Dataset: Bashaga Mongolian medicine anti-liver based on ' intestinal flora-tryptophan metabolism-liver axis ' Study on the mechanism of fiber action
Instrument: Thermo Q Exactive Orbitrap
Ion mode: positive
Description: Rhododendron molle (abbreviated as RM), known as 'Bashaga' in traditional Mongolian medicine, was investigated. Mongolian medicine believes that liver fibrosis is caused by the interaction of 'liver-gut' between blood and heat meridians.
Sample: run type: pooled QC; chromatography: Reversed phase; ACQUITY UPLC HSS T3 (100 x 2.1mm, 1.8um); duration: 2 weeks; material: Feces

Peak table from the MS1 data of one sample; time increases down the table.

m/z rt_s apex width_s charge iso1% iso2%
288.2284 79 2.2e6 8 - - -
208.1183 79 2.2e6 10 - - -
208.0306 79 2.2e6 8 - - -
200.0445 79 2.2e6 8 - - -
200.1761 79 2.2e6 8 - - -
258.1101 79 1.9e6 8 - - -
290.0762 79 1.8e6 8 - - -
330.1187 79 1.7e6 6 - - -
199.0254 79 1.5e6 8 - - -
260.1972 79 1.5e6 8 - - -
415.0537 79 1.4e6 8 - - -
302.1713 79 1.4e6 6 - - -
233.9824 79 1.4e6 10 - - -
218.1026 79 1.3e6 14 - - -
275.1604 79 1.2e6 10 - - -
233.0634 79 1.2e6 8 - - -
134.0603 79 1.2e6 10 - - -
236.1131 79 1.2e6 16 - - -
196.1084 79 1.0e6 10 - - -
316.1031 79 9.5e5 10 - - -
204.0976 79 9.4e5 10 - - -
298.0969 79 9.4e5 8 - - -
219.1342 79 7.8e5 12 - - -
253.0007 79 7.8e5 8 - - -
275.9931 79 7.7e5 21 - - -
308.1343 79 7.2e5 14 - - -
252.1082 79 7.1e5 16 - - -
215.9719 79 6.9e5 10 - - -
238.1288 79 6.6e5 8 - - -
220.9746 79 6.6e5 8 - - -
234.0975 79 6.6e5 19 - - -
328.1869 79 6.5e5 8 - - -
216.9797 79 6.3e5 16 - - -
245.0770 79 6.1e5 8 - - -
410.0515 79 6.0e5 8 - - -
259.1292 79 5.9e5 10 - - -
277.1398 79 5.4e5 25 - - -
233.1498 79 5.4e5 10 - - -
296.1345 79 5.1e5 10 - - -
326.1451 79 5.1e5 14 - - -
262.9852 79 5.1e5 10 - - -
448.1928 79 5.0e5 8 - - -
286.1401 79 5.0e5 21 - - -
279.0005 79 4.6e5 10 - - -
133.0975 79 4.5e5 23 - - -
130.0978 79 4.4e5 8 - - -
120.1023 79 4.3e5 8 - - -
207.0978 79 3.8e5 12 - - -
332.1452 79 3.5e5 12 - - -
278.1238 79 3.4e5 21 - - -
229.9881 79 3.4e5 10 - - -
257.1247 79 3.3e5 15 - - -
333.1769 79 2.8e5 14 - - -
193.0254 81 2.3e6 8 - - -
421.0199 81 2.1e6 8 - - -
134.0814 81 2.1e6 12 - - -
166.0536 81 1.9e6 8 - - -
185.0392 81 1.8e6 8 - - -
215.1029 81 1.7e6 14 - - -
355.0325 81 1.7e6 10 - - -
132.9586 81 1.6e6 14 - - -
325.0219 81 1.5e6 10 - - -
335.0950 81 1.3e6 10 - - -
177.0504 81 1.3e6 8 - - -
206.1390 81 1.2e6 10 - - -
240.9563 81 1.1e6 10 - - -
177.0873 81 1.1e6 10 - - -
219.0352 81 1.1e6 10 - - -
220.0819 81 1.1e6 10 - - -
358.1612 81 1.1e6 8 - - -
432.1716 81 1.0e6 19 - - -
385.0430 81 1.0e6 8 - - -
236.1494 81 8.3e5 19 - - -
198.9691 81 8.2e5 16 - - -
144.9585 81 7.8e5 16 - - -
243.1454 81 7.7e5 12 - - -
158.0815 81 7.7e5 19 - - -
230.1025 81 6.8e5 17 - - -
114.0554 81 6.5e5 14 - - -
312.1294 81 6.1e5 12 - - -
154.9667 81 5.6e5 16 - - -
314.1349 81 5.4e5 12 - - -
171.1131 81 4.5e5 12 - - -
276.1921 81 4.5e5 12 - - -
185.9613 81 4.1e5 10 - - -
157.0975 81 3.7e5 19 - - -
290.0095 81 3.4e5 8 - - -
157.0499 81 2.9e5 10 - - -
173.9613 81 2.9e5 10 - - -
186.9691 83 2.4e6 12 - - -
175.1080 83 2.4e6 17 - - -
174.0764 83 2.2e6 15 - - -
173.0424 83 2.1e6 8 - - -
162.0764 83 2.0e6 14 - - -
146.0814 83 1.9e6 19 - - -
104.0712 83 1.4e6 14 - - -
174.0223 83 1.4e6 6 - - -
115.0394 83 1.4e6 12 - - -
204.9797 83 1.2e6 12 - - -
222.9902 83 1.2e6 8 - - -
184.0201 83 1.1e6 8 - - -
133.0498 83 1.1e6 10 - - -
250.1289 83 1.1e6 19 - - -
490.1773 83 9.7e5 10 - - -
133.0598 83 8.9e5 14 - - -
216.1233 83 8.7e5 17 - - -
220.1182 83 8.6e5 21 - - -
291.1376 83 8.0e5 8 - - -
300.1292 83 7.9e5 17 - - -
307.0113 83 7.6e5 14 - - -
168.0869 83 6.9e5 8 - - -
307.1503 83 6.7e5 17 - - -
213.1236 83 6.6e5 12 - - -
150.0763 83 6.0e5 14 - - -
462.1824 83 5.8e5 17 - - -
305.0848 83 5.5e5 30 - - -
192.0870 83 5.4e5 12 - - -
282.1187 83 5.4e5 16 - - -
203.9719 83 4.7e5 14 - - -
189.0873 83 4.5e5 19 - - -
402.1620 83 4.5e5 14 - - -
229.0709 83 4.5e5 15 - - -
187.0716 83 4.1e5 21 - - -
161.0297 83 4.0e5 12 - - -
289.0007 83 3.8e5 17 - - -
307.1137 83 3.7e5 12 - - -
167.9746 83 3.5e5 21 - - -
258.0977 83 2.9e5 15 - - -
292.1029 85 2.2e6 8 - - -
266.0653 85 2.2e6 8 - - -
266.1237 85 2.1e6 12 - - -
342.1398 85 1.8e6 10 - - -
397.0433 85 1.7e6 17 - - -
362.0973 85 1.6e6 8 - - -
277.0009 85 1.6e6 19 - - -
221.1133 85 1.6e6 6 - - -
433.0200 85 1.5e6 12 - - -
337.0220 85 1.4e6 17 - - -
265.0463 85 1.4e6 12 - - -
203.1029 85 1.2e6 15 - - -
164.9848 85 1.2e6 6 - - -
281.0709 85 1.1e6 8 - - -
234.1339 85 9.5e5 17 - - -
280.0518 85 9.4e5 19 - - -
235.0926 85 8.6e5 8 - - -
273.0821 85 8.5e5 14 - - -
248.1242 85 8.5e5 10 - - -
547.0963 85 7.4e5 6 - - -
338.1822 85 7.0e5 8 - - -
262.1036 85 6.7e5 10 - - -
367.0327 85 6.4e5 10 - - -
232.9746 85 6.1e5 15 - - -
435.0171 85 5.8e5 8 - - -
100.0763 85 5.1e5 13 - - -
324.1296 85 4.3e5 19 - - -
258.0063 85 3.9e5 21 - - -
271.0463 85 3.4e5 21 - - -
379.0324 85 3.4e5 21 - - -
126.0553 87 2.2e6 12 - - -
739.1581 87 1.8e6 8 - - -
396.0354 87 1.3e6 15 - - -
456.0564 87 1.2e6 8 1 46 -
309.5700 87 9.8e5 10 - - -
618.1329 87 9.5e5 6 - - -
337.1603 87 8.3e5 8 - - -
355.0783 87 7.9e5 10 - - -
109.0289 87 7.8e5 17 - - -
276.0168 87 7.7e5 25 - - -
248.1132 87 7.6e5 19 - - -
526.1370 87 7.3e5 6 - - -
215.9956 87 6.5e5 17 - - -
289.0920 87 4.9e5 8 - - -
264.1080 87 4.5e5 19 - - -
406.1325 87 4.4e5 17 - - -
113.0003 87 4.2e5 8 - - -
411.0985 87 4.2e5 13 - - -
216.0870 87 4.0e5 17 - - -
374.1561 87 3.8e5 8 - - -
129.0550 87 3.4e5 32 - - -
127.0505 87 3.3e5 8 - - -
259.0815 87 3.1e5 17 - - -
303.1190 89 2.3e6 13 - - -
188.0920 89 2.0e6 11 - - -
161.0923 89 2.0e6 10 - - -
255.1342 89 1.9e6 11 - - -
208.1546 89 1.5e6 15 - - -
366.1399 89 1.5e6 11 1 30 -
253.1297 89 1.4e6 8 - - -
330.1397 89 1.3e6 19 - - -
451.1098 89 1.3e6 8 - - -
227.1140 89 1.3e6 13 - - -
171.0767 89 1.3e6 15 - - -
295.1026 89 1.3e6 17 - - -
384.1505 89 1.3e6 11 - - -
157.0610 89 1.2e6 13 - - -
205.0822 89 1.1e6 10 - - -
337.1066 89 1.0e6 8 - - -
522.2038 89 1.0e6 11 - - -
131.1182 89 1.0e6 17 - - -
143.0818 89 9.5e5 11 - - -
201.0872 89 9.5e5 11 - - -
232.1183 89 9.4e5 11 - - -
239.0811 89 9.3e5 8 - - -
259.1404 89 9.1e5 13 - - -
230.1138 89 8.4e5 15 - - -
187.1080 89 8.3e5 23 - - -
303.1665 89 7.9e5 11 - - -
310.1501 89 7.7e5 17 - - -
216.0981 89 7.7e5 17 - - -
487.1660 89 7.5e5 11 - - -
247.1406 89 6.7e5 11 - - -
218.1138 89 6.4e5 19 - - -
231.0979 89 6.2e5 15 - - -
241.1297 89 6.1e5 8 - - -
205.1185 89 5.6e5 23 - - -
217.1185 89 5.4e5 23 - - -
232.1294 89 5.0e5 11 - - -
191.1028 89 4.8e5 15 - - -
271.1292 89 4.6e5 8 - - -
243.1341 89 4.4e5 15 - - -
306.1552 89 4.4e5 13 - - -
532.1368 89 4.4e5 8 - - -
371.1814 89 4.4e5 11 - - -
250.0930 89 4.3e5 19 - - -
241.0707 89 4.1e5 12 - - -
299.1354 89 4.0e5 15 - - -
274.1037 89 4.0e5 8 - - -
111.0446 89 4.0e5 64 - - -
217.0821 89 3.9e5 12 - - -
317.1459 89 3.9e5 8 - - -
291.1189 89 3.8e5 15 - - -
113.0238 89 3.8e5 17 - - -
499.0747 89 3.4e5 13 - - -
228.0981 89 3.2e5 27 - - -
261.1084 89 3.1e5 11 - - -
323.1451 89 3.1e5 21 - - -
246.1087 91 2.4e6 13 - - -
245.1135 91 2.4e6 13 - - -
266.1601 91 2.3e6 13 - - -
154.0500 91 2.1e6 11 - - -
280.1393 91 1.6e6 11 - - -
233.1134 91 1.5e6 13 - - -
301.1508 91 1.2e6 13 - - -
249.1083 91 1.1e6 11 - - -
182.0563 91 1.1e6 8 - - -
184.0608 91 1.0e6 13 - - -
229.1299 91 9.7e5 13 - - -
322.1499 91 9.0e5 11 - - -
405.1871 91 8.8e5 11 - - -
285.1447 91 7.1e5 11 - - -
322.0223 91 6.9e5 17 - - -
320.1454 91 6.7e5 11 - - -
204.1233 91 6.7e5 15 - - -
142.0865 91 6.3e5 17 - - -
202.1076 91 6.1e5 21 - - -
305.1347 91 6.1e5 11 - - -
185.0924 91 5.8e5 13 - - -
172.0971 91 5.2e5 17 - - -
558.0882 91 4.9e5 13 - - -
258.1451 91 4.8e5 23 - - -
146.1542 91 4.8e5 9 - - -
201.1238 91 4.7e5 9 - - -
222.1338 91 4.1e5 9 - - -
260.1244 91 3.7e5 11 - - -
445.0500 91 3.5e5 13 - - -
292.1395 91 3.3e5 17 - - -
200.0921 91 3.1e5 19 - - -
276.1558 91 3.0e5 15 - - -
305.1458 91 2.8e5 11 - - -
378.1761 91 2.5e5 15 - - -
284.1243 91 2.3e5 9 - - -
183.1132 91 2.2e5 13 - - -
182.0815 91 1.9e5 15 - - -
123.0557 94 2.1e6 13 - - -
272.1719 94 1.0e6 11 - - -
336.1557 94 7.4e5 13 - - -
262.1287 94 7.0e5 13 - - -
244.0931 94 5.9e5 11 - - -
243.1706 94 5.8e5 13 - - -
413.0381 94 5.7e5 21 - - -
242.1025 94 5.5e5 11 - - -
174.0876 94 5.3e5 11 - - -
315.1552 94 4.8e5 13 - - -
186.1128 94 4.3e5 19 - - -
161.1369 94 3.6e5 9 - - -
353.2072 94 3.2e5 7 - - -
248.1495 94 3.0e5 9 - - -
200.9848 94 2.1e5 17 - - -
469.0647 94 2.1e5 9 - - -
559.0960 96 1.5e6 13 1 24 -
173.9851 96 1.4e6 13 - - -
527.1591 96 6.8e5 15 - - -
439.0535 96 3.9e5 13 - - -
383.0273 96 3.7e5 19 - - -
246.9902 96 2.7e5 17 - - -
127.9797 98 7.1e5 13 - - -
104.9639 98 5.2e5 11 - - -
145.9901 98 4.4e5 13 - - -
144.9825 98 3.4e5 23 - - -
195.1131 98 2.5e5 15 - - -
437.1267 98 2.4e5 9 - - -
188.9846 98 2.1e5 17 - - -
159.0133 98 2.0e5 11 - - -
172.9774 100 1.3e6 26 - - -
150.9691 100 3.7e5 13 - - -
162.9928 100 2.9e5 13 - - -
144.9977 100 2.7e5 15 - - -
183.9694 100 2.6e5 19 - - -
114.9719 100 2.1e5 23 - - -
115.9644 100 2.1e5 11 - - -
146.9616 102 8.5e5 55 - - -
149.9612 102 4.5e5 20 - - -
136.0217 102 2.0e5 28 - - -
217.0685 107 2.9e5 13 - - -
269.1134 109 2.2e5 10 - - -
157.9741 113 2.1e6 19 - - -
264.8730 113 2.1e6 8 - - -
276.8969 113 1.3e6 17 - - -
136.9534 113 1.3e6 15 - - -
140.9619 113 1.1e6 23 1 15 19
287.8889 113 1.1e6 8 - - -
107.9510 113 1.1e6 40 - - -
163.9652 113 9.3e5 17 - - -
282.8836 113 8.0e5 8 - - -
246.8624 113 7.7e5 8 - - -
135.9456 113 7.5e5 21 - - -
176.9596 113 7.4e5 26 - - -
182.9621 113 6.3e5 36 - - -
160.9697 113 6.3e5 17 - - -
259.8945 113 6.3e5 10 - - -
305.8995 113 6.2e5 8 - - -
100.9322 113 5.5e5 15 - - -
125.9614 113 5.4e5 42 - - -
241.8841 113 5.1e5 10 - - -
162.9690 113 4.5e5 23 - - -
114.9567 113 4.2e5 21 - - -
177.9799 113 4.0e5 30 - - -
229.9749 113 3.9e5 17 - - -
115.9645 113 3.7e5 13 - - -
253.8807 113 3.7e5 17 - - -
236.8782 113 3.4e5 8 - - -
117.9801 113 3.1e5 13 - - -
172.9566 113 2.9e5 21 - - -
183.9890 113 2.8e5 21 - - -
201.9720 113 2.8e5 21 - - -
153.9562 113 2.7e5 19 - - -
108.9588 113 2.7e5 23 - - -
198.9782 113 2.5e5 13 - - -
425.0379 113 2.5e5 34 - - -
177.9565 113 2.3e5 21 - - -
221.9625 113 2.2e5 26 - - -
262.8777 113 2.2e5 10 - - -
248.9010 113 2.2e5 15 - - -
281.8758 113 2.1e5 19 - - -
164.9483 113 2.1e5 15 - - -
142.9913 113 2.1e5 13 - - -
274.9015 113 2.0e5 13 - - -
295.8707 113 2.0e5 13 - - -
178.9600 113 2.0e5 19 - - -
242.8920 113 1.9e5 23 - - -
113.9683 113 1.8e5 13 - - -
117.9461 113 1.8e5 15 - - -
116.9521 113 1.7e5 19 - - -
116.9476 113 1.7e5 10 - - -
363.7899 113 1.6e5 13 - - -
179.9803 113 1.5e5 15 - - -
147.9520 113 1.5e5 15 - - -
146.9378 113 1.4e5 15 - - -
185.9487 113 1.4e5 26 - - -
212.1031 115 1.4e6 13 1 9 -
162.0762 115 7.7e5 19 - - -
218.0112 115 7.3e5 15 - - -
137.9644 115 4.5e5 57 - - -
102.9708 115 2.0e5 23 - - -
402.1972 115 2.0e5 13 - - -
262.9852 115 1.9e5 41 - - -
311.0062 115 1.6e5 15 - - -
219.0977 117 5.9e5 11 - - -
172.1082 117 4.6e5 11 - - -
188.1032 117 3.8e5 11 - - -
140.0821 117 3.3e5 9 - - -
172.0607 117 2.5e5 32 - - -
216.0982 117 2.3e5 19 - - -
229.1436 117 2.0e5 47 - - -
118.1230 117 1.7e5 13 - - -
106.0504 117 1.4e5 17 - - -
130.0977 119 2.3e5 21 - - -
379.1213 119 2.1e5 28 - - -
275.8890 119 1.6e5 23 - - -
161.0963 119 1.4e5 30 - - -
224.1395 121 4.3e5 23 - - -
271.2633 121 2.1e5 47 - - -
316.1030 124 4.6e5 13 - - -
334.1133 124 3.5e5 26 - - -
352.1241 124 3.3e5 17 - - -
166.0501 124 2.5e5 21 - - -
116.9666 124 2.2e5 42 - - -
113.0602 124 1.5e5 49 - - -
144.1021 126 1.1e6 13 - - -
173.0923 126 9.6e5 11 - - -
